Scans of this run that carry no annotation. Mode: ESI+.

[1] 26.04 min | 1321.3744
1275.206/100
1303.190/86
1284.896/85
945.352/82
1261.709/68
1301.852/66
1286.417/64
1263.865/63
693.751/62
1319.675/54
1309.748/50
1098.848/49
1258.188/44
1311.962/44

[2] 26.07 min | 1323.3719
1274.269/100
1263.663/76
1273.458/75
1305.365/70
1269.952/66
1272.659/56
1235.181/52
1306.407/38
1139.122/35
1282.679/34
1291.432/34
1068.002/30
972.322/29
1292.288/26

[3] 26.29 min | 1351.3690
281.051/100
221.084/86
341.018/70
149.045/58
355.070/54
225.043/49
299.063/36
266.999/33
359.029/33
147.065/31
285.009/29
207.032/25
415.036/24
282.051/22

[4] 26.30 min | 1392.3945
1392.376/100
1375.351/63
1373.265/43
1261.139/36
1350.148/26
1332.243/23
1326.939/18
1344.735/12
1352.761/11

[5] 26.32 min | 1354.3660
355.082/100
429.072/96
431.093/86
430.045/70
356.148/63
357.064/61
340.998/54
504.066/35
505.155/34
341.964/34
327.080/30
282.056/30
503.067/28
432.111/27

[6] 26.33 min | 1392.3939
1375.113/100
1331.106/75
1390.885/69
1374.033/65
1383.243/55
1216.242/48
905.675/45
1327.918/45
1010.056/43
1327.058/42
1376.135/35
899.541/26
1253.147/23
1068.249/21

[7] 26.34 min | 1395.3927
1327.258/100
1309.549/70
1366.050/61
1248.309/58
1378.504/54
1330.517/42
1277.143/33
1376.449/31
527.618/29
1104.737/22
1314.044/21
1381.717/21
1377.087/20
1320.544/19

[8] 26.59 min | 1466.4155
1450.084/100
880.887/40
1429.976/33
1412.154/28
1366.819/27
1362.081/24
1441.978/22
1448.553/20
1440.972/19
614.405/19
1413.681/14
518.018/14
1189.154/14
426.294/9

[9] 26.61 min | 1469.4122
1417.744/100
1427.772/68
1451.235/67
689.164/44
1287.110/42
1408.914/31
1456.284/30
1440.742/21
1381.027/18
1452.191/17
1450.459/16
439.306/16
1438.137/15
1449.135/11

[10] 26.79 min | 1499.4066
281.051/100
221.084/80
341.018/70
225.043/58
149.045/56
207.032/41
355.070/39
147.065/37
266.999/33
285.010/32
299.062/32
282.052/23
359.030/22
400.984/21

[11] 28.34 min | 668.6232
370.401/100
371.407/58
369.323/40
651.636/11
311.387/3

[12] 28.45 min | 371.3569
244.236/100
260.257/64
258.249/61
288.323/60
274.279/48
216.196/44
243.238/43
234.213/39
161.166/39
204.209/37
135.139/36
162.164/34
147.143/33
230.205/32

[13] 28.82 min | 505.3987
497.031/100
487.477/46
445.273/36
447.239/29
420.510/24
488.430/13
446.311/12
387.120/10
329.345/9
280.911/9
253.100/8
375.263/7
265.189/7
496.033/7

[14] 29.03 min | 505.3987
487.420/100
496.774/99
445.349/51
420.748/24
253.084/22
488.390/20
497.667/20
446.020/17
269.083/16
447.090/16
448.099/10
469.273/9
443.517/9
278.170/8

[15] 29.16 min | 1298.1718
176.001/100
379.354/93
1293.309/91
274.840/88
542.059/87
101.917/87
777.389/87
267.320/86
802.890/86
656.666/85
113.083/84
371.023/84
329.357/81
869.655/79

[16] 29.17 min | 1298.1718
1279.023/100
1280.081/92
1280.955/63
1267.001/59
1282.227/41
1045.335/34
1043.757/33
1165.880/21
1042.880/19
1261.994/19
1102.596/18
1220.112/17
986.853/15
1268.965/15

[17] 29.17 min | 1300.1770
1281.950/100
427.425/92
1035.651/92
1025.633/90
765.271/86
681.916/85
267.091/84
144.131/84
299.911/83
364.009/81
808.975/79
96.043/78
742.135/74
428.129/71

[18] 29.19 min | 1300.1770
1281.017/100
1281.975/81
1283.029/48
1268.129/43
1239.712/38
1264.117/37
1283.971/25
1145.877/23
615.778/23
1252.270/23
1189.065/22
1168.844/22
1264.968/22
1242.563/22

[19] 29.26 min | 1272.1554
1253.932/100
647.420/71
1254.924/63
1212.173/62
1262.361/33
1183.182/28
1252.853/23
1236.201/23
1238.054/21
938.106/19
1210.265/18
1211.136/17
1139.883/16
1091.449/13

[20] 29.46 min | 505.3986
497.020/100
487.293/60
445.070/32
488.308/31
447.147/24
420.943/15
419.892/14
423.091/13
253.173/12
447.982/12
329.065/11
469.661/9
389.147/8
468.968/8

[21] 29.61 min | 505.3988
496.865/100
487.430/55
445.170/48
447.171/47
488.326/31
446.049/27
497.491/19
496.264/14
421.022/13
387.166/13
436.955/12
423.171/12
388.922/12
420.006/10

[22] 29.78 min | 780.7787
451.463/100
479.501/87
423.514/87
395.370/81
367.357/73
339.314/62
507.550/53
311.293/29
465.490/23
493.504/18
353.368/17
437.514/13
409.424/13
381.391/13

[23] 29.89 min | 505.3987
496.823/100
487.255/69
447.088/38
445.315/35
497.494/27
488.258/17
388.994/13
420.038/13
422.964/12
386.934/9
420.992/8
463.485/8
474.984/8
239.096/7

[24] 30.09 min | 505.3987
487.355/100
496.876/90
447.167/50
497.509/43
445.255/30
387.190/24
488.361/22
446.322/18
329.166/18
389.029/16
459.402/15
437.021/14
253.208/14
469.537/12

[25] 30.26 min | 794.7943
479.454/100
353.316/72
507.538/68
451.402/63
325.257/43
381.294/41
423.448/35
409.356/25
465.491/25
437.510/25
493.435/21
535.579/19
339.334/15
367.327/14

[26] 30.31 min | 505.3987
496.996/100
487.368/60
446.953/57
445.702/30
488.370/21
420.038/16
365.110/14
469.299/13
422.916/13
420.952/12
385.234/11
329.344/11
389.997/10
465.169/9

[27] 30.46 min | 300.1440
245.209/100
210.106/47
257.151/31
283.193/27
182.059/21
253.174/21
211.152/19
241.173/18
213.185/14
124.083/11
109.120/8

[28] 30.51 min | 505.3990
496.844/100
487.452/49
447.026/45
445.289/32
488.399/24
497.523/23
486.513/16
389.055/14
329.383/13
420.834/13
386.990/12
422.871/11
418.228/8
385.214/8

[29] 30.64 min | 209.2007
149.034/100
190.991/85
166.969/56
139.163/26

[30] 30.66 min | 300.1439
245.271/100
99.053/83
283.140/83
281.278/79
240.157/65
264.067/61
163.133/31
106.053/29
215.027/25
126.088/18

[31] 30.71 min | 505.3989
496.997/100
487.390/65
447.179/54
445.402/33
488.336/24
253.063/22
419.803/20
420.857/16
329.202/13
335.308/13
365.063/12
362.915/11
444.780/11
387.114/10

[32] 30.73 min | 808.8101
479.450/100
507.485/90
423.395/76
451.435/63
339.286/54
367.355/48
395.368/41
493.478/33
535.551/30
353.255/19
311.237/18
521.507/18
465.404/16
790.675/11

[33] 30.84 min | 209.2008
149.039/100
191.070/81
167.040/44
182.201/29
139.109/23
153.171/6
166.170/4
190.048/4

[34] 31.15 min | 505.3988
496.730/100
487.337/39
447.170/32
497.398/31
420.996/28
445.124/27
488.336/20
469.147/17
389.186/13
419.899/11
329.269/10
386.950/10
331.139/7
345.832/7

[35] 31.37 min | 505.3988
497.124/100
487.349/50
445.178/47
447.197/33
488.301/28
253.043/17
388.991/16
469.342/12
386.988/11
420.004/10
174.146/10
448.038/9
496.003/9
470.232/9

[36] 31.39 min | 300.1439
168.105/100
282.167/91
258.941/31
240.009/31
222.137/24
218.126/17
83.035/16
189.091/12

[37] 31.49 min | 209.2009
149.007/100
190.941/77
167.002/46
182.182/28
139.069/21
153.116/5

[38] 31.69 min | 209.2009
149.015/100
190.997/80
167.021/45
182.207/29
139.114/25
153.178/5
166.015/4

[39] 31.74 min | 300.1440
202.149/100
282.278/73
255.929/62
281.155/47
296.891/43
259.050/36
245.188/33
181.086/33
241.089/32
115.009/27
228.119/20

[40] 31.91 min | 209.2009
148.989/100
191.030/81
167.023/47
182.193/31
139.155/25
190.097/5
166.123/4
153.135/4
152.166/4

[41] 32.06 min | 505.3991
496.882/100
447.144/61
487.313/47
445.193/38
420.986/22
488.301/21
387.062/20
423.132/16
460.888/10
436.987/9
388.920/8
266.234/8
469.265/8
429.308/8

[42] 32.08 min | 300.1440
245.182/100
281.282/42
211.199/37
253.317/30
237.070/23
241.937/23
240.147/18
199.053/13
149.026/12
155.141/8

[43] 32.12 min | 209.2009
149.038/100
191.035/89
166.963/55
182.195/24
139.155/24
153.175/4

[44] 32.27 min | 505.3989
496.918/100
487.298/77
445.143/36
497.532/31
447.096/28
488.346/25
389.170/24
446.042/18
404.285/17
420.501/16
477.556/11
341.687/11
387.220/9
473.467/9

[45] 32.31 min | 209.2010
148.976/100
191.006/90
167.004/59
139.092/29

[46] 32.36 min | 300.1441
282.164/100
258.081/34
226.209/31
239.201/27
242.162/27
245.134/25
221.154/24
241.145/14
232.238/12
199.091/10

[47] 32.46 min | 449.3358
449.341/100
291.133/83
141.129/81
290.129/76
142.121/47
309.170/23
308.132/22
289.037/22
431.433/19
391.016/18
366.898/12
393.002/11
389.125/9
307.236/9

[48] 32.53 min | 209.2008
149.032/100
191.030/84
167.047/54
182.174/28
139.096/25
100.135/8
153.148/5
166.215/3

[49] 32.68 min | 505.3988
496.816/100
505.393/96
487.363/71
447.229/52
445.116/27
488.272/24
419.912/20
420.951/16
469.135/15
389.106/13
497.427/13
387.089/11
389.966/11
365.056/10

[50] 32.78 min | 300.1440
245.105/100
240.247/79
130.016/47
241.024/38
230.084/28
210.259/28
232.277/27
126.007/23
244.139/21
143.007/19
282.240/16

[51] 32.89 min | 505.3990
496.870/100
487.317/72
488.246/40
447.052/32
497.525/26
445.243/25
388.963/20
390.080/15
422.935/14
421.065/13
419.892/12
445.982/9
448.034/9
386.961/9

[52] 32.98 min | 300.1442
245.215/100
258.944/56
242.169/42
282.167/39
264.210/37
179.113/31
122.923/30
283.211/27
195.901/26
281.240/25
239.914/21
236.072/18
272.332/17
186.193/16

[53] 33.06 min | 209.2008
149.011/100
191.034/84
167.006/48
182.195/25
139.100/25
100.135/8
166.174/5
153.197/4
190.011/4

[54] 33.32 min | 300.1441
282.299/100
239.984/40
241.004/37
139.095/36
217.166/33
145.125/22
256.187/21
178.046/20
298.084/12
199.039/10
186.180/9

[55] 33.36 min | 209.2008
149.012/100
191.066/86
167.011/49
139.113/32
182.231/30
100.120/10
166.191/5

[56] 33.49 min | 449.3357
449.331/100
290.130/62
141.080/52
291.189/47
142.106/46
309.274/28
431.325/26
289.220/24
308.282/18
391.415/14
99.138/12
143.168/12
389.113/10
393.013/9

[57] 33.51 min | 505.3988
496.843/100
497.451/75
487.509/67
445.266/64
447.056/42
419.951/40
448.025/35
463.106/24
387.712/23
488.307/23
460.835/22
388.930/22
420.876/20
386.743/18

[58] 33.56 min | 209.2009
148.995/100
190.964/76
166.949/51
182.205/26
139.101/22
100.104/8
153.193/5

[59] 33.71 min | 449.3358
449.341/100
291.176/67
290.147/61
141.080/58
142.076/48
431.414/39
289.176/34
309.208/29
391.049/21
308.153/16
389.177/11
86.112/11
393.108/10
143.102/9

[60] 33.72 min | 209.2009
148.985/100
191.018/95
167.020/50
139.087/25
182.133/25
100.098/8
153.078/5
166.125/4

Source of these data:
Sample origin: Homo sapiens
Preparation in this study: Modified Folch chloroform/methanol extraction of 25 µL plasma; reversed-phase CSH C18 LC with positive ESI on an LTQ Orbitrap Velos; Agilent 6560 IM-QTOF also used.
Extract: modified Folch chloroform/methanol
Method: LC-MS positive mode, Orbitrap Velos, CSH column
Material: plasma
Study: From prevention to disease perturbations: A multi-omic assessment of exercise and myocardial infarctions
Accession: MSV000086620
